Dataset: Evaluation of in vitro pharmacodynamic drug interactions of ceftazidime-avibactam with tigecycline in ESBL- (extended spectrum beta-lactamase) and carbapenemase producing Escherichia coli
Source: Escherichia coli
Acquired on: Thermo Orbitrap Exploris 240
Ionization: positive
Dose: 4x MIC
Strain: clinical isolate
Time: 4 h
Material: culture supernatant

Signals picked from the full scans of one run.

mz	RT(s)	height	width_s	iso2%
112.1120	293	2.9e4	6	-
84.0443	294	2.1e5	13	-
231.1126	294	1.4e5	8	-
708.4929	294	4.9e4	10	-
151.0576	294	3.4e4	31	-
69.0446	294	3.2e4	10	-
253.1181	294	3.1e4	9	-
142.0861	295	2.7e5	125	-
183.0915	295	4.6e4	6	-
240.1705	295	3.1e4	51	-
252.1470	295	3.1e4	21	-
269.1493	295	2.8e4	12	-
130.0497	296	8.9e5	23	-
74.0963	296	2.5e5	32	-
148.0773	296	6.0e4	9	-
708.5105	296	3.8e4	7	-
168.0766	296	3.6e4	26	-
259.2014	296	3.0e4	6	-
266.1052	297	4.1e4	37	-
122.0624	297	4.1e4	161	-
214.0861	297	3.0e4	8	-
287.1541	298	3.3e4	54	-
96.0443	298	3.1e4	7	-
76.0941	298	3.0e4	18	-
188.0704	298	3.2e4	18	-
197.1648	298	3.0e4	17	-
296.1600	298	2.9e4	7	-
98.0599	299	1.7e5	10	-
257.1739	299	1.5e5	5	-
207.0876	299	1.0e5	6	-
408.2126	299	5.1e4	6	-
179.0926	299	4.3e4	13	-
283.1650	299	3.1e4	11	-
193.0970	299	3.1e4	8	-
440.2137	299	3.0e4	11	-
250.1184	299	2.9e4	19	-
132.0984	300	3.4e5	6	-
260.1425	300	1.6e5	5	-
122.0781	300	1.0e5	8	-
132.1067	300	9.5e4	6	-
145.1334	300	6.1e4	6	-
380.2177	300	5.9e4	8	-
684.2016	300	3.9e4	29	-
61.0476	300	3.8e4	20	-
292.1652	300	2.9e4	8	-
166.0531	300	2.8e4	7	-
104.0705	301	1.1e6	49	-
329.1493	301	7.7e5	7	-
92.1101	301	1.7e5	6	-
133.0988	301	1.6e5	6	-
336.1915	301	6.5e4	6	-
196.1079	301	3.5e4	30	-
236.0223	301	3.5e4	8	-
295.1051	301	3.2e4	11	-
186.1123	301	3.1e4	14	-
279.0931	301	2.8e4	11	-
130.0861	302	5.9e5	160	-
168.0688	302	4.1e5	21	-
139.1189	302	3.7e5	7	-
301.1292	302	2.6e5	6	-
175.1188	302	1.9e5	6	-
319.1158	302	1.0e5	6	-
212.1062	302	9.5e4	32	-
794.5472	302	9.4e4	6	-
234.0269	302	9.4e4	7	-
341.0980	302	8.1e4	6	-
87.0933	302	5.2e4	6	-
293.1607	302	3.9e4	5	-
218.1498	302	3.4e4	10	-
259.1072	302	3.4e4	12	-
388.2535	302	3.1e4	12	-
76.0392	303	3.8e5	10	-
116.0737	303	1.6e5	6	-
371.2287	303	1.5e5	8	-
230.1861	303	8.8e4	7	-
249.1344	303	8.4e4	12	-
390.1690	303	6.4e4	8	-
609.6031	303	4.4e4	17	-
593.5969	303	3.8e4	10	-
279.1321	303	3.2e4	15	-
367.1050	303	2.9e4	6	-
496.4204	304	3.9e4	34	-
367.2015	304	3.4e4	10	-
206.0247	304	3.2e4	23	-
94.0650	304	3.1e4	13	-
160.0967	304	3.0e4	12	-
212.1109	304	2.9e4	21	-
184.1079	305	4.5e4	30	-
146.0599	305	3.3e4	69	-
233.0953	305	3.1e4	12	-
273.1268	305	2.9e4	8	-
184.9854	306	1.7e5	130	-
148.0774	306	6.8e4	11	-
179.1177	306	3.7e4	52	-
142.0973	306	3.2e4	17	-
200.1280	306	3.0e4	9	-
169.0606	306	2.9e4	8	-
372.1763	307	6.6e4	11	-
261.1268	307	3.8e4	40	-
134.0446	307	3.5e4	35	-
